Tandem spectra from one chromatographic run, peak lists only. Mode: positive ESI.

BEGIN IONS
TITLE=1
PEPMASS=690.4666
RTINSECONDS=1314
690.4664 100
158.9640 16
90.9766 14
156.9545 11
226.9511 9
352.8979 8
688.5731 6
362.9264 5
688.6750 5
418.8751 5
57.0705 5
268.9464 4
430.9155 4
158.0957 4
59.0469 4
129.9879 4
253.1802 4
622.4905 3
101.0695 3
399.3785 3
688.5212 3
473.9072 3
486.8571 3
190.0432 3
658.4040 3
292.9293 3
474.9344 3
360.9151 3
420.8732 3
386.9377 3
176.0622 3
126.0669 3
299.0554 3
556.3915 2
348.9933 2
631.3594 2
END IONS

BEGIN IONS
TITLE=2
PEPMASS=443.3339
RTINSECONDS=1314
443.3327 100
189.0155 11
59.0610 7
147.0046 7
198.9995 7
208.1111 7
232.2041 7
328.6823 7
275.1067 6
153.0531 6
219.1021 6
403.3030 6
441.2970 6
190.0736 5
86.0597 5
101.0760 5
191.0291 4
172.9257 4
316.1635 4
83.0837 4
236.1438 4
385.2578 3
386.3758 3
END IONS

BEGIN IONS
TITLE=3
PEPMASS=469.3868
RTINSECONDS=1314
469.3853 100
89.0613 11
129.9865 10
158.9669 9
197.0786 7
122.0557 6
229.1124 6
83.0910 5
311.2596 5
133.0869 5
80.9483 5
90.9763 5
174.1100 5
197.9749 5
414.2311 4
320.2038 4
194.8871 4
194.1156 4
185.1127 4
340.3022 3
176.1403 3
305.1674 3
254.1922 2
179.8450 2
280.8730 2
142.9400 2
END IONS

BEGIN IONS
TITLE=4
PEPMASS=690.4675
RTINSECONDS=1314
690.4656 100
226.9506 11
90.9768 10
688.6696 6
80.9473 6
420.8846 5
294.9416 4
292.9283 4
360.9143 4
608.8810 4
158.9651 3
428.9197 3
189.0488 3
283.1125 3
82.9466 3
194.1159 3
504.3149 3
176.1078 3
236.0888 3
293.9281 3
296.9419 2
149.0181 2
216.9236 2
679.4550 2
158.9518 2
688.5000 2
282.8968 2
157.0865 2
59.0469 2
387.2394 2
536.8457 2
681.6111 2
132.9868 2
203.0327 2
267.9734 2
283.8968 2
END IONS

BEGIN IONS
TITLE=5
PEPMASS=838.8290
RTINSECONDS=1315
90.9770 100
226.9509 96
362.9262 44
430.9124 26
158.9633 23
156.9545 20
294.9389 12
428.9082 11
218.9184 10
498.8999 7
224.9422 6
292.9280 6
360.9197 6
304.9848 6
566.8871 6
165.1160 5
499.1639 5
158.9487 5
364.0034 5
164.9204 5
190.1190 5
569.2672 5
308.8610 4
71.9799 4
109.0993 4
468.4550 4
195.9955 4
243.9470 4
538.1825 4
743.5589 4
770.8554 4
120.9865 4
140.9853 4
572.9761 4
724.8209 4
361.9243 4
END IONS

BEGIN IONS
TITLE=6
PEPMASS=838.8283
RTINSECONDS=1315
226.9515 100
90.9765 45
156.9550 26
158.9643 26
362.9248 21
292.9299 16
430.9134 16
360.9190 9
294.9399 9
135.0043 6
242.9274 6
227.9562 6
496.8896 5
564.8751 5
498.8997 4
441.2951 4
428.9074 4
165.1161 4
101.0696 4
224.9417 4
244.9238 3
105.0677 3
159.0785 3
128.9535 3
350.9342 3
571.0566 3
791.4241 3
296.9156 3
56.0484 3
288.1364 3
442.9702 3
837.1365 3
97.0656 3
836.9963 3
227.0389 3
397.2389 3
END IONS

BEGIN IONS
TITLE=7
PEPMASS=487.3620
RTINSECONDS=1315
487.3596 100
90.9771 31
158.9638 20
156.9527 16
216.9231 16
194.1168 14
149.0199 12
80.9478 12
81.0180 10
226.9512 10
224.9410 8
208.1146 8
371.1064 7
227.9537 6
429.2376 6
452.3503 6
82.0221 6
91.9789 6
284.9061 6
123.0433 5
250.1577 5
165.1102 5
120.0799 5
210.1119 5
373.2713 5
351.0483 5
427.0787 5
485.3775 5
175.1047 5
306.2393 4
334.9409 4
335.2562 4
214.9137 3
307.1467 3
180.1012 3
307.8178 3
END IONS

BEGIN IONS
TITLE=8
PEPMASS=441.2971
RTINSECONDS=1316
441.3015 100
90.9772 28
135.0461 26
132.0797 23
424.2460 21
189.1091 20
433.7542 19
203.0710 18
172.0326 17
238.9917 17
363.2670 17
355.0934 17
371.2085 16
156.0806 16
107.9650 15
279.0792 15
69.0698 15
142.0662 15
172.1164 13
316.1589 13
375.3206 13
216.1038 11
160.1117 11
189.0176 10
315.1656 9
END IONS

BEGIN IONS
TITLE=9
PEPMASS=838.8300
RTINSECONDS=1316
90.9767 100
226.9521 77
158.9637 23
362.9285 22
156.9543 19
430.9120 14
294.9403 14
265.9633 6
498.8967 5
124.9382 5
232.1298 5
224.9400 4
362.9491 4
527.4313 4
630.6666 4
132.9848 4
91.0536 4
184.8888 4
297.2852 4
374.9346 4
64.9761 4
172.9314 4
216.9079 4
563.9284 4
319.8391 3
838.8193 3
292.9349 3
428.8949 3
801.1213 3
836.9088 3
837.0544 3
245.9292 3
295.0899 3
310.9354 3
348.1561 3
363.8438 3
END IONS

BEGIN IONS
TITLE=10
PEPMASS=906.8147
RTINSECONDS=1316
90.9768 100
226.9527 73
158.9644 48
156.9553 29
430.9120 19
362.9342 15
292.9284 15
158.9504 14
496.8866 11
176.0659 8
498.8957 7
566.8915 7
428.9035 7
252.9707 6
171.1130 6
294.9402 6
198.9953 6
231.1090 6
315.0396 6
129.9925 5
352.9001 5
398.2151 5
479.0967 5
904.1070 5
570.4913 5
690.8246 5
128.9551 5
429.2908 5
438.1973 5
363.9269 5
557.0355 5
243.0602 4
575.4156 4
225.9463 4
161.0201 4
184.9854 4
END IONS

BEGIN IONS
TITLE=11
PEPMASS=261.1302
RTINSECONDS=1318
146.0597 100
261.1303 87
130.0658 45
175.0615 40
147.0672 37
188.0694 22
93.0591 22
148.0725 17
176.0702 17
131.0704 16
151.0833 16
92.9776 14
104.0487 14
189.0766 13
133.0517 12
200.1085 12
129.0548 12
158.1043 11
173.1156 11
194.1197 11
120.0450 10
160.0782 10
204.0881 10
170.0580 9
146.0279 8
169.8132 6
END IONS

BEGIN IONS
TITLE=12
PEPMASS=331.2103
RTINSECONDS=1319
331.2111 100
107.0857 15
175.0356 14
265.1796 12
57.0725 12
91.0539 10
158.0963 10
301.1676 10
299.1607 9
134.0970 8
286.1484 7
142.0645 6
258.1271 5
END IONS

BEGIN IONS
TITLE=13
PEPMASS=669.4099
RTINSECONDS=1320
669.4124 100
226.9528 19
158.9643 17
496.8904 10
90.9761 10
362.9314 9
430.9167 8
667.6854 7
236.1417 7
186.1252 7
667.4856 6
192.0381 6
191.0293 6
137.0072 5
174.9448 5
80.9478 5
498.9232 5
611.5367 5
216.9271 5
269.9909 5
125.0851 5
327.2916 5
667.4512 5
232.9068 5
581.3533 5
332.2383 4
408.2600 4
419.9259 4
222.1276 4
292.9259 4
294.9364 4
331.0705 4
441.2985 4
148.0404 4
244.9277 4
279.8700 4
END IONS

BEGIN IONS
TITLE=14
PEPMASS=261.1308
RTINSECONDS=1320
261.1304 100
147.0678 60
146.0608 29
170.0602 17
189.0742 15
86.0951 13
104.0507 12
182.0968 11
131.0687 11
175.0634 11
130.0644 10
175.1315 9
159.0670 9
118.0587 8
129.0579 8
166.0622 8
202.0906 7
END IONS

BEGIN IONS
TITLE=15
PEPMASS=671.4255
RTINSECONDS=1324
671.4257 100
669.4064 7
210.1277 6
188.0759 5
91.0569 5
90.9764 4
214.1563 4
242.9287 4
226.9472 4
207.0984 4
228.9550 4
467.2003 4
253.1454 3
266.1866 3
669.0995 3
130.0881 3
86.0031 3
323.2530 3
537.3896 3
504.4517 3
192.0315 3
280.2059 3
474.2518 3
622.5268 3
185.0941 3
310.2454 3
158.9642 3
241.1779 3
465.2777 3
269.0750 2
323.1608 2
669.4524 2
322.2452 2
429.2748 2
265.9638 2
302.1392 2
END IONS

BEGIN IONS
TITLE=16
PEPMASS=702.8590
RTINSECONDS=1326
226.9518 100
90.9766 75
292.9290 19
158.9628 18
156.9557 13
362.9263 12
224.9388 9
430.9113 8
91.9802 4
294.9413 4
162.0496 4
64.9762 3
360.9041 3
227.9559 3
172.1161 3
307.1726 3
236.1417 3
157.1216 3
353.2071 3
566.8931 3
185.1217 3
234.9052 3
240.1710 3
293.0036 2
428.9028 2
315.1940 2
372.0965 2
638.8632 2
479.4432 2
285.0095 2
END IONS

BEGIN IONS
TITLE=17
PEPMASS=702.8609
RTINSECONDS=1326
226.9519 100
90.9766 64
158.9651 12
292.9283 9
362.9236 8
224.9421 6
156.9547 5
158.9518 5
101.0701 4
360.9216 4
700.6777 3
294.9397 3
80.9463 2
312.2768 2
177.1104 2
83.0851 2
352.3000 2
270.2202 2
89.0594 2
END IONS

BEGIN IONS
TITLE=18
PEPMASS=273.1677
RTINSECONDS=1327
273.1674 100
106.0646 12
131.0671 12
159.0671 11
172.0759 11
158.0962 8
218.0804 7
171.0882 7
163.7957 6
132.0729 5
END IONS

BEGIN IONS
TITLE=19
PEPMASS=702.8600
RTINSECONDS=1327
226.9511 100
90.9767 57
158.9645 12
156.9532 12
362.9254 11
292.9271 9
294.9392 5
224.9439 5
430.9160 4
101.0699 3
177.1143 3
267.9970 3
700.6718 3
200.9968 3
62.9804 3
174.1326 3
700.6907 3
548.5134 2
98.9185 2
106.9530 2
364.9312 2
158.0996 2
227.1617 2
229.0057 2
230.1898 2
360.9211 2
263.0508 2
321.2469 2
103.0123 2
227.0130 2
498.9079 2
END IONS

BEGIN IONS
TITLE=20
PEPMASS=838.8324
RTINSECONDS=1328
90.9771 100
226.9514 67
362.9283 33
158.9642 23
156.9550 19
292.9303 18
158.9519 12
430.9174 12
91.9787 10
224.9428 10
294.9373 8
159.9658 8
101.0708 8
428.9073 8
496.8910 7
62.9817 7
163.0370 6
245.0780 6
544.3406 6
363.9346 6
193.0358 5
164.9193 5
330.1970 5
82.9451 5
106.9705 5
231.0662 5
430.8929 5
59.0589 4
156.9861 4
436.7555 4
129.9875 4
135.0062 4
240.9197 4
301.0497 4
355.2156 4
319.9930 4
END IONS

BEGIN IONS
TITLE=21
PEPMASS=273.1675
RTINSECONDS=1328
273.1674 100
118.9714 14
159.0670 10
172.0740 9
255.1072 9
231.0950 8
147.0688 7
255.2520 6
END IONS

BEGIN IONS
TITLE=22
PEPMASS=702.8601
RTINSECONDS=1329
226.9514 100
90.9770 50
158.9646 23
362.9233 11
227.9568 10
292.9303 9
156.9548 7
360.9164 6
224.9400 6
228.9547 6
294.9395 5
430.9133 3
274.1119 3
324.2684 3
170.9687 3
133.0863 3
700.5841 3
89.0602 3
506.4701 3
83.0851 2
462.4319 2
159.9652 2
397.2430 2
162.0553 2
429.2906 2
80.9453 2
233.1311 2
614.5896 2
199.0815 2
216.9329 2
177.1109 2
295.9356 2
537.3149 2
END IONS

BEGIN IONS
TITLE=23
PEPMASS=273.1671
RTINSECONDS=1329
273.1685 100
130.0640 11
135.0829 8
118.9725 7
END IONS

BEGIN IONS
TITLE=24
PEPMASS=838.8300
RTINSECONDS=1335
90.9771 100
226.9527 78
362.9256 41
158.9641 35
430.9144 32
156.9551 18
294.9431 14
428.9024 13
101.0730 13
162.0505 11
292.9277 9
496.8926 8
227.9541 8
607.9033 8
224.9393 7
160.0332 6
176.0705 6
91.9785 6
498.9106 5
299.1530 5
836.6445 5
423.0689 4
80.9465 4
92.9842 4
159.1026 4
306.8282 4
316.1242 4
301.0284 4
446.8902 4
400.1599 4
460.4028 4
701.9550 4
808.1848 4
135.0008 4
364.9839 4
708.4900 4
END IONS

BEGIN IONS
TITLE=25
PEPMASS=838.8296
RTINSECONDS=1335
90.9769 100
226.9520 62
362.9252 23
292.9299 22
158.9637 20
156.9547 17
430.9151 16
224.9371 7
227.9535 7
496.8938 6
162.0508 5
360.9109 4
564.8643 4
294.9244 4
282.8960 4
428.9085 4
297.0477 3
567.8770 3
209.1250 3
367.2100 3
575.2168 3
810.5343 3
101.0733 3
126.9728 3
570.8275 3
190.1254 3
242.9261 3
397.1555 3
294.9412 3
198.1295 3
232.0892 3
246.0250 3
380.3316 3
813.9155 3
78.9761 3
176.0643 3
END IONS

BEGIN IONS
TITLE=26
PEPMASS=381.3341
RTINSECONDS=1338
381.3334 100
107.9687 11
176.0765 10
177.1281 8
162.0555 7
236.1307 7
193.1451 6
194.1153 6
176.0622 6
235.1653 6
99.1160 6
95.0933 6
223.1495 5
182.0953 5
151.0355 5
177.0692 5
150.0890 4
175.0756 4
149.1332 4
163.0722 4
224.1412 4
247.0516 4
82.9470 3
315.1862 3
202.1224 3
157.0891 3
90.9748 2
END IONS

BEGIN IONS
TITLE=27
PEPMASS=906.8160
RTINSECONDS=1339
90.9764 100
226.9524 76
362.9270 41
430.9173 27
158.9652 23
156.9535 20
227.9543 10
360.9135 10
224.9431 10
292.9323 9
174.1299 9
189.0999 7
162.0526 7
838.8366 7
294.9432 6
496.8827 6
566.8932 6
432.9216 5
600.8713 5
428.9005 5
164.9209 5
238.9536 4
225.1068 4
259.1429 4
287.1537 4
703.7719 4
105.0722 4
346.9729 4
158.9487 4
326.9612 4
141.0729 4
212.1541 4
234.0972 4
401.2062 4
176.0717 4
498.9015 3
END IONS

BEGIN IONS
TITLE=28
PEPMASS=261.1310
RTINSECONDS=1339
261.1319 100
146.0595 44
147.0656 14
175.0642 13
133.0502 6
174.0582 6
93.0565 5
242.2124 4
115.0518 4
188.0733 4
END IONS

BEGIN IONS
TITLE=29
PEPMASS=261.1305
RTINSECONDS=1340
261.1301 100
146.0600 33
189.0723 20
167.0693 17
130.0643 14
129.0632 13
91.0524 12
118.0653 11
115.0788 10
147.0695 10
175.0631 8
176.0726 8
203.0639 8
188.0759 6
66.8939 5
END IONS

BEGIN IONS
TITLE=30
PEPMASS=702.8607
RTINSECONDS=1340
90.9772 100
226.9518 70
158.9641 60
362.9260 26
430.9167 25
294.9401 16
161.0220 8
156.9514 7
566.8809 7
292.9301 6
227.9513 5
224.9436 5
101.0727 4
117.0933 4
702.8568 4
159.9671 4
427.1726 4
175.1314 4
172.0079 3
184.8893 3
685.4905 3
200.1600 3
354.8968 3
315.0528 3
360.9155 3
363.9250 3
379.1896 3
498.9073 3
216.9218 3
573.1403 3
682.7746 3
690.8229 3
432.8038 3
386.1788 2
405.2124 2
431.9142 2
END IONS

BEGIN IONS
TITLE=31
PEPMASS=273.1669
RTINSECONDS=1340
273.1663 100
201.0831 11
146.0576 10
188.0754 8
68.0125 7
186.0824 7
133.0811 6
115.0543 5
231.1421 5
258.1249 4
68.0319 3
102.0601 3
END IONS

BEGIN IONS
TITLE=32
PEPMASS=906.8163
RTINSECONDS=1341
90.9766 100
226.9520 65
158.9646 39
156.9541 30
362.9308 20
430.9132 15
292.9280 14
294.9398 8
496.8907 8
360.9162 8
174.1287 8
224.9413 7
230.9289 6
214.9139 6
566.8870 5
636.0819 5
132.0811 4
770.8431 4
157.9525 4
420.8830 4
142.9402 4
498.9004 4
306.8265 4
529.4810 4
790.7148 4
428.9026 4
218.9274 4
228.9554 3
324.8280 3
184.9813 3
332.1380 3
567.8920 3
759.0366 3
904.7333 3
80.9466 3
129.9855 3
END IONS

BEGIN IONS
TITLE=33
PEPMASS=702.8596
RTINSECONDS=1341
226.9519 100
90.9764 65
158.9635 17
362.9264 12
156.9539 12
292.9282 8
227.9535 7
224.9408 5
430.9143 5
89.0597 5
700.6658 4
294.9633 4
371.2441 4
312.0338 3
172.0338 3
428.9001 3
176.0672 3
99.0803 3
239.0771 3
294.9381 3
681.4135 2
133.0844 2
264.1729 2
618.5912 2
216.0986 2
249.1472 2
159.9575 2
142.9480 2
241.1047 2
282.2216 2
406.3470 2
END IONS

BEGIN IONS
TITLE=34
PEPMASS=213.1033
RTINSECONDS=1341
213.1024 100
169.0764 40
170.0837 25
198.0784 23
143.0730 5
144.0830 4
171.0871 4
102.0488 3
153.0435 3
101.0398 3
117.0590 3
144.0678 3
120.0817 2
142.0628 2
118.0666 2
127.0435 2
146.0848 2
168.0670 2
169.9138 2
155.0606 1
199.7675 1
END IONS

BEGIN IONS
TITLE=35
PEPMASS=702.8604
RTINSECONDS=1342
226.9517 100
90.9769 67
156.9541 19
158.9638 18
362.9257 14
292.9282 10
224.9418 8
294.9371 5
700.6741 3
163.1506 3
57.0691 3
171.1049 3
261.0714 3
430.9141 3
177.1106 3
213.1161 3
182.0949 2
531.4815 2
133.0840 2
162.9390 2
233.1624 2
674.5090 2
216.9200 2
295.9282 2
224.1435 2
700.4442 2
701.1492 2
89.0595 2
174.1275 2
241.0927 2
384.3608 2
630.5958 2
END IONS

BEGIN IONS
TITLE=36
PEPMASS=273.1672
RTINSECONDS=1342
273.1685 100
175.0669 14
159.0673 12
242.0934 11
160.0762 9
172.0753 9
174.1270 8
130.0627 7
80.9466 7
149.0663 7
147.0046 6
206.0466 5
END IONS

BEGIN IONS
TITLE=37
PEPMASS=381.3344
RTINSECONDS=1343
381.3343 100
176.0664 28
294.1376 17
57.0705 14
69.0709 12
313.6746 12
174.1272 11
244.1068 11
320.1917 11
90.9803 11
245.9884 9
106.9527 8
187.1073 8
158.9664 8
151.0353 6
END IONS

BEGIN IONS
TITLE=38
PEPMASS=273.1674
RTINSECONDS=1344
273.1663 100
156.1767 14
168.0798 14
119.0703 13
162.0998 12
149.0910 11
159.0688 9
175.0337 8
124.0847 6
END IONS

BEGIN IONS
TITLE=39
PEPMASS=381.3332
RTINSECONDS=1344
381.3341 100
163.0709 11
106.9484 10
107.9661 10
133.0879 10
90.9758 10
142.9375 10
134.0862 9
89.0592 8
176.0684 8
171.1060 8
93.0683 7
174.1246 7
180.0999 7
133.0976 6
146.0177 6
184.9852 6
177.0160 5
158.9646 5
324.1815 5
181.0818 4
241.2344 4
233.9911 4
END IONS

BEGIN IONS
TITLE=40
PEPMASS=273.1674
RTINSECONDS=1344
273.1669 100
159.0681 20
177.0905 13
214.0904 11
120.0439 10
130.0661 10
147.0731 9
145.0540 9
172.0799 8
80.9465 8
215.1234 7
END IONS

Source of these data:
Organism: Pseudomonas aeruginosa
Instrument: timsTOF Pro
Run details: method: reversed-phase C18 LC-MS, ESI positive, timsTOF Pro; strain: isolate ESP083; medium: LB medium; material: bacterial cell pellet; extract: methanol; time: grown to OD600 about 2
Study: Pseudomonas aeruginosa clinical isolates
Keywords: Pseudomonas aeruginosa
MassIVE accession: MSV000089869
